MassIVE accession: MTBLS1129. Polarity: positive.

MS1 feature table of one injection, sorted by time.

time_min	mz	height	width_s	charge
3.62	118.065	8.8e3	78	-
3.62	467.252	8.2e3	2	-
3.62	692.385	7.4e3	2	-
3.63	646.576	4.1e4	2	2
3.63	646.326	2.6e4	2	2
3.63	703.573	1.1e4	21	-
3.63	861.428	1.1e4	2	3
3.63	656.061	6.8e3	3	2
3.64	467.621	1.2e4	2	-
3.64	481.924	6.8e3	2	-
3.64	709.446	8.0e4	2	2
3.64	478.975	5.8e4	2	3
3.64	480.625	4.2e4	2	3
3.64	711.923	3.1e4	2	2
3.64	473.301	2.6e4	2	3
3.64	474.953	1.6e4	2	-
3.64	480.273	1.2e4	2	-
3.64	700.933	9.0e3	2	2
3.64	714.402	7.0e3	2	2
3.65	198.185	3.4e4	206	1
3.65	768.422	8.4e3	2	3
3.65	239.966	7.1e3	62	-
3.65	921.900	6.9e3	2	-
3.65	922.106	7.2e3	2	-
3.65	768.253	7.1e3	2	3
3.65	272.936	7.1e3	3	-
3.66	493.652	6.8e4	2	3
3.66	731.458	6.6e4	2	2
3.66	733.935	2.7e4	2	2
3.66	494.949	1.1e4	2	-
3.66	736.408	7.6e3	2	2
3.66	141.000	7.5e3	53	-
3.66	496.600	7.1e3	2	-
3.66	495.301	5.0e4	2	3
3.66	487.974	2.8e4	2	3
3.66	489.627	1.6e4	2	3
3.66	371.265	7.7e3	21	2
3.67	184.002	1.2e4	98	-
3.67	156.041	8.4e3	126	-
3.67	272.933	7.7e3	18	-
3.67	279.092	7.5e3	47	-
3.68	196.170	8.1e4	218	-
3.68	508.327	8.0e4	2	3
3.68	509.978	6.0e4	2	3
3.68	753.473	5.8e4	2	2
3.68	502.652	2.6e4	2	3
3.68	755.949	2.6e4	2	2
3.68	884.680	2.4e4	2	-
3.68	737.403	2.3e4	2	-
3.68	884.880	1.9e4	2	-
3.68	884.480	1.8e4	2	1
3.68	737.235	1.8e4	2	3
3.68	504.301	1.4e4	2	3
3.68	885.081	1.4e4	2	-
3.68	737.737	1.4e4	2	-
3.68	497.307	1.1e4	1	-
3.68	509.625	1.0e4	2	-
3.68	737.067	7.4e3	2	1
3.68	884.276	7.2e3	2	-
3.68	885.281	6.8e3	2	-
3.68	511.276	6.6e3	2	-
3.68	81.520	1.4e4	83	-
3.69	775.483	5.1e4	2	2
3.69	524.302	1.1e4	2	-
3.70	523.000	8.7e4	2	3
3.70	524.654	6.6e4	2	3
3.70	517.326	2.7e4	2	3
3.70	777.963	2.2e4	2	2
3.70	526.306	2.1e4	1	-
3.70	518.976	1.2e4	2	3
3.70	780.439	6.6e3	1	2
3.72	537.679	9.1e4	2	3
3.72	539.328	7.1e4	2	3
3.72	797.500	4.8e4	2	2
3.72	142.976	2.9e4	100	-
3.72	532.002	2.6e4	2	3
3.72	799.976	2.2e4	2	2
3.72	540.982	2.2e4	1	3
3.72	533.655	1.3e4	2	3
3.72	538.975	8.1e3	2	-
3.73	814.837	7.7e3	2	-
3.73	554.007	7.2e4	2	3
3.73	819.511	4.3e4	2	2
3.73	546.678	2.4e4	2	3
3.73	821.988	2.0e4	2	2
3.73	548.328	1.2e4	2	3
3.73	553.654	9.0e3	2	-
3.74	337.229	3.4e4	2	1
3.75	568.678	8.1e4	2	3
3.75	841.524	4.1e4	2	2
3.75	97.992	3.9e4	124	-
3.75	561.353	2.4e4	2	3
3.75	843.999	1.9e4	2	2
3.75	563.003	1.2e4	2	-
3.75	568.326	9.1e3	2	-
3.75	589.337	7.2e3	2	3
3.76	583.355	7.5e4	2	3
3.76	863.537	3.8e4	2	2
3.76	576.027	2.2e4	2	3
3.76	866.016	1.7e4	2	2
3.76	577.678	1.1e4	2	3
3.76	583.005	7.4e3	2	-
3.77	585.010	2.1e4	1	-
3.77	768.577	1.2e4	3	-
3.77	946.495	6.8e3	3	-
3.77	773.411	6.6e3	2	-
3.77	761.913	1.0e5	2	-
3.77	914.095	8.6e4	2	1
3.77	914.297	8.3e4	2	-
3.77	761.745	6.9e4	2	3
3.77	913.892	6.8e4	3	1
3.77	762.251	5.6e4	2	-
3.77	914.495	5.5e4	2	-
3.77	761.585	3.3e4	3	1
3.77	914.694	2.7e4	2	-
3.77	913.691	2.3e4	2	-
3.77	768.240	2.0e4	2	1
3.77	768.070	1.6e4	2	3
3.77	921.684	1.6e4	2	1
3.77	921.885	1.4e4	2	-
3.77	921.483	1.2e4	2	-
3.77	922.084	9.8e3	2	-
3.77	658.632	8.6e3	2	-
3.77	658.779	8.3e3	3	-
3.77	585.686	8.0e3	3	-
3.77	918.488	7.7e3	2	-
3.77	788.924	7.6e3	2	-
3.77	773.164	7.2e3	2	-
3.78	598.032	7.0e4	2	3
3.78	597.047	4.8e4	2	-
3.78	885.549	3.5e4	2	2
3.78	590.704	2.1e4	2	3
3.78	888.026	1.6e4	2	2
3.78	453.026	9.9e3	2	2
3.78	592.353	9.2e3	2	-
3.78	448.770	8.1e3	2	-
3.78	765.575	7.7e3	2	3
3.78	918.685	6.8e3	2	-
3.78	658.496	6.6e3	2	-
3.78	599.687	2.0e4	1	3
3.79	197.173	9.9e3	205	-
3.79	612.708	6.9e4	2	3
3.79	907.563	3.4e4	2	2
3.79	605.378	1.9e4	2	3
3.79	385.147	1.8e4	2	-
3.79	130.966	1.8e4	126	-
3.79	910.040	1.7e4	2	2
3.79	464.036	1.6e4	2	2
3.79	464.285	1.3e4	2	-
3.79	465.273	1.1e4	1	-
3.79	459.780	1.0e4	2	2
3.79	462.799	7.9e3	2	2
3.79	463.050	7.6e3	2	-
3.79	458.795	7.4e3	2	-
3.79	607.028	7.3e3	2	3
3.79	463.772	7.1e3	2	-
3.80	460.030	8.3e3	2	-
3.80	465.529	7.6e3	1	-
3.80	458.546	6.5e3	2	2
3.81	625.732	9.8e4	2	3
3.81	627.381	5.9e4	2	3
3.81	929.575	3.3e4	2	2
3.81	475.044	2.4e4	2	2
3.81	475.294	1.9e4	2	-
3.81	620.053	1.7e4	2	3
3.81	932.050	1.5e4	2	2
3.81	473.804	1.4e4	2	2
3.81	470.788	1.4e4	2	2
3.81	474.059	1.3e4	2	-
3.81	469.549	1.3e4	3	-
3.81	471.038	1.2e4	2	-
3.81	469.803	1.1e4	2	-
3.81	474.778	7.5e3	2	-
3.81	621.705	7.4e3	2	3
3.82	629.713	8.0e3	2	-
3.82	640.405	8.6e4	2	3
3.82	642.058	5.5e4	2	3
3.82	951.587	3.1e4	1	2
3.82	486.049	3.0e4	2	2
3.82	486.302	2.8e4	2	-
3.82	484.814	2.5e4	2	2
3.82	634.730	1.6e4	2	3
3.82	843.846	1.0e4	2	1
3.82	636.382	6.8e3	2	3
3.83	844.250	3.1e4	2	-
3.83	844.452	2.6e4	2	-
3.83	844.052	2.6e4	2	1
3.83	485.066	2.2e4	2	-
3.83	844.654	1.6e4	2	-
3.83	480.560	1.5e4	2	-
3.83	481.793	1.5e4	2	2
3.83	954.063	1.5e4	2	2
3.83	480.806	1.4e4	2	-
3.83	482.043	1.3e4	2	-
3.83	485.786	8.4e3	2	-
3.83	851.841	7.4e3	2	-
3.83	481.055	7.3e3	2	-
3.83	487.023	6.7e3	2	-
3.83	758.568	1.8e4	22	-
3.83	644.053	1.4e4	2	-
